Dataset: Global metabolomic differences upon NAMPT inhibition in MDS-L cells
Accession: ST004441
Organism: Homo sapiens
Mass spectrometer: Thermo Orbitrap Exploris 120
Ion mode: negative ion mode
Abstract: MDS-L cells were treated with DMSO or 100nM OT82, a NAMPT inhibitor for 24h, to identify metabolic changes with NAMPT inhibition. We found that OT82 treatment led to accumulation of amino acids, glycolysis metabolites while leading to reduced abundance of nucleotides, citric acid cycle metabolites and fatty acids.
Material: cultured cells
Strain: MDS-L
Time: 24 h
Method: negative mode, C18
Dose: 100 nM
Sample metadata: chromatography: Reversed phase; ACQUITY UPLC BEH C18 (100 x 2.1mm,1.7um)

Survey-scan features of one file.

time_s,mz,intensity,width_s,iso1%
141,78.919,6.1e5,2,-
141,233.155,5.5e5,2,27
141,297.244,4.5e5,2,18
142,173.046,7.9e5,19,-
142,165.041,5.7e5,1,-
142,366.221,7.5e5,1,-
143,78.919,6.0e5,3,-
143,123.902,7.9e5,2,-
144,80.917,6.9e5,2,-
144,365.265,4.3e6,65,20
144,564.344,8.3e5,4,36
144,366.222,7.5e5,2,-
144,293.179,4.2e5,65,-
144,747.518,4.1e5,15,-
144,533.352,3.9e5,37,39
145,205.160,6.3e6,2,15
145,78.919,6.7e5,1,-
145,250.145,3.9e5,1,-
146,366.221,4.6e5,2,-
146,80.917,6.0e5,4,-
147,213.186,4.0e5,3,14
147,199.170,3.1e6,2,12
147,529.466,1.3e6,2,29
147,299.259,5.7e5,2,17
148,366.222,5.4e5,6,-
148,297.244,5.2e5,2,15
151,123.902,6.4e5,3,-
151,65.015,1.2e6,2,-
151,78.919,6.5e5,8,-
151,213.186,5.7e5,2,15
152,564.344,4.2e5,2,33
152,118.933,4.2e5,9,-
155,123.902,6.2e5,2,-
156,65.015,1.2e6,7,3
156,671.268,5.5e5,2,38
156,695.312,2.4e6,2,34
156,698.287,5.1e5,2,39
156,753.227,4.8e5,2,55
156,681.296,4.2e5,2,38
156,327.233,7.8e5,2,28
156,78.919,6.5e5,4,-
157,123.902,6.6e5,5,-
157,118.933,3.9e5,2,-
159,78.919,6.2e5,5,-
159,118.933,4.7e5,3,-
162,303.233,5.9e5,2,25
162,227.202,4.0e6,2,14
162,557.497,1.4e6,2,36
162,123.902,5.6e5,2,-
163,159.939,5.0e5,22,-
163,329.249,4.7e5,1,26
164,80.917,7.3e5,17,-
165,253.217,1.2e6,3,18
165,80.917,6.2e5,4,-
166,78.919,6.5e5,4,-
167,173.046,6.9e5,16,-
168,279.233,3.8e5,2,19
169,241.217,1.4e6,2,16
169,571.513,4.1e5,2,44
170,536.381,5.6e5,79,-
172,161.914,4.5e5,13,-
172,123.902,5.8e5,7,-
174,80.917,6.6e5,10,-
178,267.233,4.8e5,2,19
178,80.917,5.9e5,1,-
179,173.046,7.0e5,17,-
179,78.919,6.4e5,17,-
181,112.986,1.8e6,85,-
181,161.914,5.7e5,9,-
184,351.221,1.1e6,3,16
184,161.914,7.1e5,4,-
184,255.233,3.3e7,2,17
184,337.236,8.5e5,3,18
185,585.528,4.5e6,3,39
185,511.473,5.1e5,2,30
185,509.362,1.8e6,88,31
185,729.626,3.9e5,2,47
185,118.933,6.0e5,15,-
187,281.249,3.8e6,3,19
187,611.544,4.7e5,2,51
189,78.919,6.2e5,7,-
191,161.914,7.3e5,8,-
195,269.249,5.8e5,3,22
196,78.919,6.1e5,6,-
197,417.322,4.3e5,3,26
199,173.046,4.7e5,4,-
200,269.249,8.2e5,3,17
201,78.919,6.4e5,5,-
206,78.919,5.9e5,3,-
207,65.015,7.9e5,2,-
211,161.914,9.3e5,25,-
212,78.919,6.1e5,9,-
217,78.919,6.4e5,5,-
218,65.015,1.2e6,2,6
218,156.945,5.4e5,15,-
218,275.054,4.9e5,16,-
219,283.264,2.2e7,4,19
219,134.895,5.2e6,11,-
219,613.560,1.3e6,4,41
219,135.895,6.3e5,8,7
219,136.892,1.6e6,12,-
219,159.939,1.4e6,17,-
219,379.252,8.8e5,4,16
220,217.854,1.2e6,11,-
220,112.986,8.7e5,4,-
221,158.939,1.2e7,18,-
221,216.854,4.6e6,13,-
221,99.926,5.5e5,5,-
221,214.859,4.7e5,12,-
222,99.926,5.3e5,2,-
223,156.945,5.6e5,5,-
224,341.174,5.2e5,24,-
224,116.928,1.2e8,14,-
224,256.846,7.2e5,14,-
224,117.929,1.4e7,17,8
224,114.934,6.5e6,14,-
224,118.927,3.7e6,13,4
225,112.986,9.4e5,5,-
225,87.009,6.4e5,6,-
225,159.066,5.7e5,2,10
225,101.024,9.3e5,3,-
225,210.044,4.7e5,1,-
225,88.004,1.6e6,2,-
225,221.121,7.6e5,7,12
225,173.046,6.3e5,26,-
225,94.981,4.6e5,2,-
225,329.288,4.0e5,3,19
225,390.313,2.8e6,5,12
225,128.035,2.6e6,1,6
225,103.040,2.5e6,3,4
225,533.406,1.5e6,4,31
225,239.078,1.2e6,15,8
225,365.218,9.1e5,4,-
225,155.002,8.3e5,4,-
225,305.197,7.6e5,4,-
225,231.087,7.2e5,3,11
225,215.092,6.8e5,3,7
225,255.233,5.5e5,12,18
225,391.306,4.4e5,3,21
225,129.056,4.1e5,5,-
226,375.294,3.6e6,3,20
226,160.936,1.5e6,2,-
226,351.203,4.0e5,3,16
226,519.391,8.1e5,2,32
226,500.278,3.9e5,2,31
227,145.051,4.8e5,4,7
227,173.082,4.0e5,2,11
227,792.576,5.3e5,3,42
227,478.390,4.6e5,2,35
227,818.592,4.6e5,3,50
227,187.098,4.1e5,3,8
227,840.576,4.0e5,3,55
227,89.024,1.1e6,3,3
227,146.966,4.4e5,2,-
228,141.017,8.9e6,3,4
228,127.001,2.3e6,3,3
228,132.868,2.2e6,2,-
228,234.976,1.4e6,1,5
228,134.865,1.2e6,2,-
228,247.843,1.2e6,1,-
228,245.845,1.1e6,1,-
228,225.796,9.3e5,1,-
228,235.974,9.2e5,1,6
228,136.863,4.9e5,2,-
228,249.841,3.9e5,1,-
228,223.798,1.8e6,1,-
228,123.902,1.4e6,2,-
228,221.801,1.3e6,1,-
228,171.103,5.2e5,1,9
228,125.900,5.1e5,3,-
228,196.902,1.4e6,2,-
228,276.875,1.2e6,1,-
228,212.835,7.8e5,1,-
228,214.833,7.8e5,1,-
228,147.947,7.0e5,2,-
228,200.893,5.5e5,1,-
228,450.359,3.9e5,3,26
229,96.960,8.4e5,2,-
229,114.936,6.9e5,6,-
229,130.931,6.2e5,4,-
229,257.176,5.5e5,1,15
232,136.892,4.4e5,13,-
233,96.970,2.0e6,22,-
233,134.895,1.3e6,13,-
235,195.906,6.3e5,25,-
235,194.906,4.0e6,27,-
237,272.883,4.2e5,14,-
238,196.895,6.6e5,16,-
238,216.854,1.2e6,16,-
238,294.831,8.9e5,12,26
